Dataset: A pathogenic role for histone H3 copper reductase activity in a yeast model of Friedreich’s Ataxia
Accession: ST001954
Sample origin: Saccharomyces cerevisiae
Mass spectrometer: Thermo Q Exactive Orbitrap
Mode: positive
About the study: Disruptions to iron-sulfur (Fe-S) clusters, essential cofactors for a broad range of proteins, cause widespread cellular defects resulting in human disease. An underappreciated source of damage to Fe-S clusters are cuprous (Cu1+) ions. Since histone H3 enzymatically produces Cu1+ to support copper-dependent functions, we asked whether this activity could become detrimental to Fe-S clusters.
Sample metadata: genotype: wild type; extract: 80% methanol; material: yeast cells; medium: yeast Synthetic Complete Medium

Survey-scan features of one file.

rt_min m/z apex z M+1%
1.61 387.1924 7.9e5 - -
1.61 387.1802 7.0e5 - -
1.61 392.3371 6.6e5 - -
1.61 518.2746 6.6e5 - -
1.61 330.2997 6.2e5 - -
1.61 431.9994 5.0e5 - -
1.61 316.3208 5.0e5 - -
1.61 295.1170 4.8e5 - -
1.61 318.1714 4.5e5 - -
1.61 375.2473 3.9e5 - -
1.61 108.0581 3.3e5 - -
1.61 448.2329 3.3e5 - -
1.61 103.8015 2.6e5 - -
1.61 392.6671 2.3e5 - -
1.61 149.0232 2.2e5 - -
1.66 393.3355 1.1e6 1 22
1.66 595.3170 1.1e6 1 30
1.66 770.5021 1.1e6 1 45
1.66 298.2736 1.1e6 - -
1.66 524.2977 1.0e6 - -
1.66 393.2130 9.5e5 - -
1.66 354.3365 9.2e5 - -
1.66 280.2631 7.6e5 - -
1.66 351.2386 6.8e5 - -
1.66 601.3340 6.4e5 - -
1.66 536.3343 5.5e5 - -
1.66 391.2702 5.5e5 - -
1.66 473.2644 5.4e5 - -
1.66 288.2528 5.1e5 - -
1.66 246.1523 3.7e5 - -
1.70 496.2663 1.5e6 - -
1.70 328.3207 1.3e6 - -
1.70 454.2936 1.2e6 - -
1.70 228.1956 8.4e5 - -
1.70 421.3159 7.4e5 - -
1.70 313.2730 6.5e5 - -
1.70 428.2775 6.5e5 - -
1.70 337.2231 4.3e5 - -
1.70 282.2788 3.8e5 - -
1.70 434.3116 3.7e5 - -
1.70 296.2583 3.2e5 - -
1.70 585.3163 2.6e5 - -
1.75 302.3049 1.3e6 1 22
1.75 685.5768 1.1e6 - -
1.75 288.2894 8.4e5 - -
1.75 571.2871 7.6e5 - -
1.75 588.3138 7.0e5 - -
1.75 608.2166 4.9e5 - -
1.75 554.3442 4.8e5 - -
1.75 244.2270 3.9e5 - -
1.75 409.2348 3.6e5 - -
1.75 311.2573 3.6e5 - -
1.75 184.0724 2.6e5 - -
1.80 376.1905 1.2e6 - -
1.80 386.3215 1.2e6 2 55
1.80 432.2771 8.2e5 - -
1.80 545.2716 5.8e5 - -
1.80 401.3442 5.5e5 2 61
1.80 713.6078 5.5e5 - -
1.80 400.3371 5.5e5 2 70
1.80 290.2685 3.9e5 - -
1.80 383.2171 2.3e5 - -
1.84 226.1800 1.3e6 - -
1.84 398.2293 1.2e6 - -
1.84 376.2259 9.2e5 - -
1.84 120.0809 9.0e5 - -
1.84 172.1331 5.6e5 - -
1.84 202.1801 2.3e5 - -
1.84 339.9405 1.7e5 - -
1.84 385.3139 1.4e5 - -
1.89 266.1579 9.2e5 - -
1.89 385.2443 8.0e5 - -
1.89 132.1019 6.1e5 - -
1.89 216.1593 5.3e5 - -
1.89 174.1488 4.0e5 - -
1.89 86.0963 3.3e5 - -
1.89 496.3998 2.0e5 2 63
1.94 212.1491 1.5e6 - -
1.94 304.1653 1.4e6 - -
1.94 176.0740 1.1e6 - -
1.94 368.2289 1.1e6 - -
1.94 345.2127 1.0e6 - -
1.94 261.1267 9.3e5 - -
1.94 329.1496 7.1e5 - -
1.94 236.0407 6.6e5 - -
1.94 116.0709 6.0e5 - -
1.94 281.1064 5.9e5 - -
1.94 297.1012 5.5e5 - -
1.94 312.1914 4.8e5 - -
1.94 204.0690 4.1e5 - -
1.94 274.1758 4.0e5 - -
1.94 314.2071 3.7e5 - -
1.94 206.1387 3.5e5 - -
1.94 304.1864 3.5e5 - -
1.94 417.2334 2.9e5 - -
1.94 320.1608 2.7e5 - -
1.94 228.1229 2.3e5 - -
1.94 187.1441 2.3e5 - -
1.94 249.4940 2.2e5 - -
1.94 136.0756 2.2e5 - -
1.94 166.0862 1.8e5 - -
1.94 186.1124 1.5e5 - -
1.99 331.9883 1.2e6 3 65
1.99 316.1863 7.9e5 1 17
1.99 188.0740 7.5e5 - -
1.99 247.1286 3.3e5 - -
1.99 206.0481 3.0e5 - -
1.99 314.1706 2.8e5 - -
1.99 172.1160 2.5e5 - -
1.99 214.0989 2.4e5 - -
1.99 374.2280 2.3e5 - -
1.99 373.2075 2.0e5 - -
1.99 229.1427 1.8e5 - -
1.99 449.9125 1.6e5 - -
1.99 331.1970 1.4e5 - -
1.99 495.8932 9.8e4 - -
2.04 297.0835 1.2e6 - -
2.04 197.0709 8.8e5 - -
2.04 170.1175 8.7e5 - -
2.04 174.0583 5.1e5 - -
2.04 249.0901 4.0e5 - -
2.04 112.0871 4.0e5 - -
2.04 334.1968 3.6e5 - -
2.04 240.1340 3.2e5 - -
2.04 312.1126 3.1e5 - -
2.04 183.1127 2.4e5 - -
2.04 225.1287 2.4e5 - -
2.04 229.1171 2.0e5 - -
2.04 191.0927 1.9e5 - -
2.04 194.1173 1.8e5 - -
2.04 229.1452 1.8e5 - -
2.04 450.1630 1.7e5 - -
2.04 377.1922 1.5e5 - -
2.04 599.8817 1.3e5 - -
2.04 359.1370 7.9e4 - -
2.09 218.1393 6.1e5 - -
2.09 440.2412 6.0e5 - -
2.09 114.0916 4.5e5 - -
2.09 146.0599 3.1e5 - -
2.09 444.2357 2.8e5 1 22
2.09 212.0845 2.2e5 - -
2.09 182.0923 2.0e5 - -
2.09 192.1229 1.9e5 - -
2.09 315.1578 1.9e5 - -
2.09 497.4789 1.3e5 2 64
2.09 303.7524 1.2e5 - -
2.09 218.2114 1.1e5 - -
2.09 399.2233 1.0e5 - -
2.09 382.1991 9.7e4 - -
2.09 142.0861 9.5e4 - -
2.14 151.0964 9.8e5 - -
2.14 211.1077 7.6e5 - -
2.14 163.0863 4.0e5 - -
2.14 284.1179 3.1e5 - -
2.14 360.3619 2.6e5 1 31
2.14 173.0709 2.5e5 - -
2.14 401.1137 2.5e5 - -
2.14 134.0600 1.4e5 - -
2.14 158.0600 1.3e5 - -
2.14 495.3916 1.2e5 - -
2.14 445.1631 8.2e4 - -
2.14 274.1395 5.7e4 - -
2.19 168.1229 6.4e5 - -
2.19 222.0524 3.5e5 - -
2.19 292.1388 1.9e5 - -
2.19 138.0661 1.6e5 - -
2.19 312.3256 1.2e5 - -
2.19 176.0703 1.0e5 - -
2.19 251.1363 1.0e5 - -
2.19 344.3285 9.1e4 - -
2.19 116.1072 9.0e4 - -
2.19 90.0918 8.7e4 - -
2.19 395.2019 7.5e4 - -
2.19 273.2168 7.5e4 - -
2.19 269.1454 7.2e4 - -
2.24 134.0811 1.2e6 1 6
2.24 332.3307 1.2e6 1 26
2.24 162.0341 3.4e5 - -
2.24 243.0873 2.9e5 - -
2.24 199.0865 2.1e5 - -
2.24 263.0847 1.6e5 - -
2.24 529.3872 1.3e5 - -
2.24 416.1509 1.2e5 - -
2.24 212.1269 9.5e4 - -
2.24 208.0636 7.5e4 - -
2.24 428.3726 6.9e4 - -
2.24 143.0815 6.6e4 - -
2.24 361.2074 6.2e4 - -
2.29 144.0654 1.5e6 - -
2.29 282.1193 1.2e6 - -
2.29 169.0758 1.1e6 1 12
2.29 509.1841 8.6e5 1 24
2.29 373.1452 4.7e5 - -
2.29 174.0548 3.5e5 - -
2.29 181.1081 2.1e5 - -
2.29 270.1022 1.9e5 - -
2.29 353.1193 1.6e5 - -
2.29 147.0552 1.4e5 - -
2.29 298.0392 9.9e4 - -
2.29 145.0971 9.3e4 - -
